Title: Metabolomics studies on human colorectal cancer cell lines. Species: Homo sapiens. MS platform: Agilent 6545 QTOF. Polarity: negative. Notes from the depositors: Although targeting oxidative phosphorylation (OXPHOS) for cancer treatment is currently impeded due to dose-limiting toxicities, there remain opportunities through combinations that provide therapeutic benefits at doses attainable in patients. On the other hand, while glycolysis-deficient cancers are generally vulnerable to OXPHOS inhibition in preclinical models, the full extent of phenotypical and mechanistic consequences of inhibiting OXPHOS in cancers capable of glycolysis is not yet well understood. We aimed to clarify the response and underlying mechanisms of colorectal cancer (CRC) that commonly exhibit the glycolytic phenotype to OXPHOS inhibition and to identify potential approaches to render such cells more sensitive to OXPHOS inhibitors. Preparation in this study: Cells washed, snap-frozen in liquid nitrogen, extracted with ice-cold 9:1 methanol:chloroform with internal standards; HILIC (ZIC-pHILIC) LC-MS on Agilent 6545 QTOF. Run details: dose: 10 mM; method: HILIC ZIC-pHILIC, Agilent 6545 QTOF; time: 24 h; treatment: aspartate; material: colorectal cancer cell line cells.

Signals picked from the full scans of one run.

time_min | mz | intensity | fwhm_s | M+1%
9.43 | 81.046 | 2.3e3 | 9 | -
9.44 | 353.100 | 3.0e3 | 68 | -
9.44 | 445.224 | 2.8e3 | 11 | -
9.44 | 144.030 | 2.7e3 | 20 | -
9.44 | 189.034 | 2.5e3 | 11 | -
9.45 | 104.012 | 3.9e3 | 49 | -
9.45 | 498.978 | 2.2e3 | 16 | -
9.46 | 456.235 | 3.4e3 | 31 | -
9.46 | 438.241 | 2.8e3 | 11 | -
9.46 | 388.968 | 2.4e3 | 37 | -
9.47 | 392.067 | 6.4e3 | 39 | -
9.47 | 344.042 | 4.8e3 | 84 | -
9.47 | 84.021 | 2.7e3 | 68 | -
9.48 | 436.110 | 3.3e3 | 5 | -
9.53 | 560.899 | 7.2e3 | 7 | -
9.53 | 138.000 | 2.3e3 | 11 | -
9.53 | 434.123 | 2.3e3 | 7 | -
9.53 | 267.159 | 2.1e3 | 45 | -
9.54 | 394.997 | 4.2e3 | 25 | -
9.56 | 416.111 | 4.0e3 | 24 | -
9.56 | 344.061 | 3.7e3 | 32 | -
9.58 | 297.174 | 2.5e3 | 5 | -
9.59 | 247.457 | 3.4e3 | 22 | -
9.59 | 444.996 | 3.3e3 | 16 | -
9.59 | 342.025 | 3.2e3 | 148 | -
9.59 | 494.994 | 3.1e3 | 14 | -
9.59 | 603.987 | 2.9e3 | 6 | -
9.59 | 372.098 | 2.5e3 | 239 | -
9.59 | 304.065 | 2.1e3 | 29 | -
9.59 | 108.021 | 2.0e3 | 4 | -
9.60 | 253.018 | 2.5e3 | 31 | -
9.62 | 440.871 | 2.2e3 | 60 | -
9.63 | 302.064 | 2.4e3 | 16 | -
9.64 | 189.036 | 2.7e3 | 3 | -
9.65 | 164.019 | 8.8e3 | 9 | -
9.67 | 391.093 | 2.6e3 | 73 | -
9.67 | 498.978 | 2.2e3 | 22 | -
9.67 | 488.962 | 2.1e3 | 51 | -
9.69 | 84.952 | 8.5e3 | 20 | -
9.70 | 84.963 | 4.2e3 | 18 | -
9.70 | 165.002 | 2.3e3 | 23 | -
9.72 | 352.098 | 8.7e3 | 7 | -
9.72 | 560.900 | 6.7e3 | 9 | -
9.73 | 120.053 | 5.0e3 | 5 | -
9.73 | 311.188 | 4.8e3 | 88 | -
9.74 | 166.053 | 5.9e3 | 24 | -
9.74 | 599.155 | 2.9e3 | 118 | -
9.76 | 166.070 | 2.6e3 | 151 | -
9.77 | 357.931 | 2.2e3 | 273 | -
9.77 | 138.001 | 2.1e3 | 7 | -
9.78 | 258.940 | 3.5e3 | 90 | -
9.80 | 164.019 | 5.5e3 | 6 | -
9.80 | 96.978 | 2.7e3 | 26 | -
9.80 | 138.019 | 2.5e3 | 40 | -
9.83 | 130.065 | 7.3e3 | 32 | -
9.83 | 416.111 | 3.6e3 | 6 | -
9.83 | 336.898 | 3.2e3 | 75 | -
9.86 | 560.899 | 7.1e3 | 6 | -
9.86 | 189.033 | 2.6e3 | 18 | -
9.86 | 197.958 | 2.2e3 | 126 | -
9.87 | 295.002 | 2.3e3 | 12 | -
9.88 | 139.999 | 2.4e3 | 155 | -
9.89 | 164.034 | 3.3e3 | 29 | -
9.90 | 418.098 | 4.0e3 | 18 | -
9.90 | 353.101 | 2.4e3 | 5 | -
9.91 | 280.906 | 2.5e3 | 5 | -
9.92 | 347.103 | 2.4e3 | 48 | -
9.95 | 394.997 | 4.1e3 | 17 | -
9.97 | 79.969 | 2.6e3 | 24 | -
9.97 | 344.063 | 2.2e3 | 11 | -
9.98 | 79.958 | 5.1e3 | 35 | -
9.98 | 167.037 | 3.6e3 | 27 | -
10.00 | 560.898 | 7.3e3 | 5 | -
10.00 | 250.976 | 2.4e3 | 30 | -
10.01 | 138.001 | 2.1e3 | 7 | -
10.05 | 235.954 | 2.3e3 | 45 | -
10.05 | 373.104 | 2.0e3 | 87 | -
10.06 | 190.072 | 4.6e3 | 28 | -
10.06 | 168.017 | 4.6e3 | 27 | -
10.06 | 331.001 | 2.9e3 | 70 | -
10.06 | 227.092 | 2.6e3 | 74 | -
10.06 | 98.956 | 2.5e3 | 11 | -
10.06 | 156.005 | 2.0e3 | 14 | -
10.07 | 603.988 | 3.0e3 | 11 | -
10.08 | 220.936 | 2.4e3 | 83 | -
10.09 | 295.003 | 2.2e3 | 41 | -
10.10 | 352.097 | 8.6e3 | 20 | -
10.10 | 298.913 | 2.8e3 | 212 | -
10.13 | 247.457 | 3.0e3 | 9 | -
10.13 | 599.155 | 2.1e3 | 74 | -
10.15 | 444.996 | 3.8e3 | 14 | -
10.15 | 391.093 | 2.6e3 | 73 | -
10.17 | 471.966 | 2.7e3 | 16 | -
10.17 | 297.173 | 2.0e3 | 19 | -
10.18 | 353.100 | 2.5e3 | 20 | -
10.18 | 293.197 | 2.2e3 | 23 | -
10.18 | 190.089 | 2.1e3 | 32 | -
10.20 | 196.028 | 6.4e3 | 22 | -
10.20 | 181.066 | 5.6e3 | 26 | -
10.20 | 281.003 | 3.9e3 | 151 | -
